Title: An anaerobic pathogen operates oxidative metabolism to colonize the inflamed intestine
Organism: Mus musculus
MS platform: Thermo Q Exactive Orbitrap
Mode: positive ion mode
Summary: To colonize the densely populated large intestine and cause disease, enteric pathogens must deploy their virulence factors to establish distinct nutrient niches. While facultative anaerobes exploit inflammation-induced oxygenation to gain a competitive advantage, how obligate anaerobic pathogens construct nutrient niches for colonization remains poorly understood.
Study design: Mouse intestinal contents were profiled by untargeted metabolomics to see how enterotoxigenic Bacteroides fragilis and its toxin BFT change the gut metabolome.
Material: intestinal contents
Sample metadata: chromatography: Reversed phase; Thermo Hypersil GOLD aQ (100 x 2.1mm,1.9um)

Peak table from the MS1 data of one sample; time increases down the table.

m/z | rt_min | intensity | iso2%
253.129 | 1.05 | 9.2e5 | -
303.166 | 1.05 | 8.6e5 | -
405.173 | 1.05 | 8.6e5 | -
429.245 | 1.05 | 7.9e5 | -
295.114 | 1.05 | 7.7e5 | -
248.088 | 1.05 | 7.7e5 | -
166.053 | 1.05 | 8.2e6 | -
115.063 | 1.05 | 6.3e6 | -
357.224 | 1.05 | 4.6e6 | -
304.150 | 1.05 | 3.7e6 | -
150.065 | 1.05 | 3.0e6 | -
88.040 | 1.05 | 3.0e6 | -
244.129 | 1.05 | 2.7e6 | -
360.224 | 1.05 | 2.1e6 | -
159.113 | 1.05 | 2.1e6 | -
266.123 | 1.05 | 2.0e6 | -
333.213 | 1.05 | 1.9e6 | -
247.140 | 1.05 | 1.9e6 | -
254.113 | 1.05 | 1.9e6 | -
252.108 | 1.05 | 1.7e6 | -
258.108 | 1.05 | 1.6e6 | -
261.119 | 1.05 | 1.6e6 | -
273.075 | 1.05 | 1.5e6 | -
374.240 | 1.05 | 1.4e6 | -
275.135 | 1.05 | 1.3e6 | -
317.145 | 1.05 | 1.3e6 | -
148.056 | 1.05 | 1.2e6 | -
157.061 | 1.05 | 1.2e6 | -
137.597 | 1.05 | 1.2e6 | -
226.082 | 1.05 | 1.1e6 | -
814.282 | 1.05 | 1.0e6 | -
188.116 | 1.05 | 1.0e6 | -
402.161 | 1.05 | 9.4e5 | -
167.110 | 1.05 | 8.8e5 | -
358.197 | 1.05 | 8.3e5 | -
214.082 | 1.05 | 8.2e5 | -
339.140 | 1.05 | 8.2e5 | -
445.240 | 1.05 | 7.8e5 | -
123.055 | 1.06 | 4.6e6 | -
317.218 | 1.06 | 3.0e6 | -
287.135 | 1.06 | 2.6e6 | -
204.098 | 1.06 | 2.3e6 | -
652.229 | 1.06 | 2.3e6 | -
490.176 | 1.06 | 2.3e6 | -
262.103 | 1.06 | 2.1e6 | -
129.066 | 1.06 | 1.7e6 | -
228.122 | 1.06 | 1.5e6 | -
252.144 | 1.06 | 1.4e6 | -
248.124 | 1.06 | 1.3e6 | -
187.071 | 1.06 | 1.3e6 | -
207.098 | 1.06 | 1.3e6 | -
164.092 | 1.06 | 1.2e6 | -
330.177 | 1.06 | 1.1e6 | -
127.050 | 1.06 | 1.1e6 | -
243.145 | 1.06 | 1.1e6 | -
139.580 | 1.06 | 1.0e6 | -
292.114 | 1.06 | 9.7e5 | -
74.071 | 1.06 | 9.1e5 | -
323.145 | 1.06 | 9.0e5 | -
531.203 | 1.06 | 8.8e5 | -
399.223 | 1.06 | 8.6e5 | -
391.184 | 1.06 | 7.5e5 | -
278.153 | 1.06 | 2.9e6 | -
249.072 | 1.06 | 2.9e6 | -
347.229 | 1.06 | 2.2e6 | -
221.113 | 1.06 | 1.9e6 | -
94.065 | 1.06 | 1.9e6 | -
188.067 | 1.06 | 1.7e6 | -
190.119 | 1.06 | 1.6e6 | -
245.136 | 1.06 | 1.3e6 | -
179.116 | 1.06 | 1.2e6 | -
85.029 | 1.06 | 9.7e5 | -
152.105 | 1.06 | 9.4e5 | -
213.123 | 1.06 | 8.4e5 | -
386.214 | 1.06 | 8.3e5 | -
384.150 | 1.06 | 8.3e5 | -
457.166 | 1.06 | 8.2e5 | -
180.616 | 1.06 | 8.1e5 | -
275.160 | 1.06 | 7.6e5 | -
280.103 | 1.06 | 7.5e5 | -
198.097 | 1.07 | 3.4e6 | -
138.055 | 1.07 | 3.2e6 | -
175.071 | 1.07 | 2.9e6 | -
218.114 | 1.07 | 2.8e6 | -
310.113 | 1.07 | 2.6e6 | -
264.119 | 1.07 | 2.2e6 | -
88.076 | 1.07 | 2.2e6 | -
331.117 | 1.07 | 2.1e6 | -
133.074 | 1.07 | 1.8e6 | -
214.130 | 1.07 | 1.7e6 | -
360.150 | 1.07 | 1.5e6 | -
127.068 | 1.07 | 1.2e6 | -
392.166 | 1.07 | 7.8e5 | -
246.108 | 1.07 | 7.0e6 | -
321.129 | 1.07 | 2.0e6 | -
174.118 | 1.07 | 1.7e6 | -
297.123 | 1.07 | 1.4e6 | -
369.213 | 1.07 | 1.1e6 | -
113.071 | 1.07 | 9.9e5 | -
293.134 | 1.07 | 9.2e5 | -
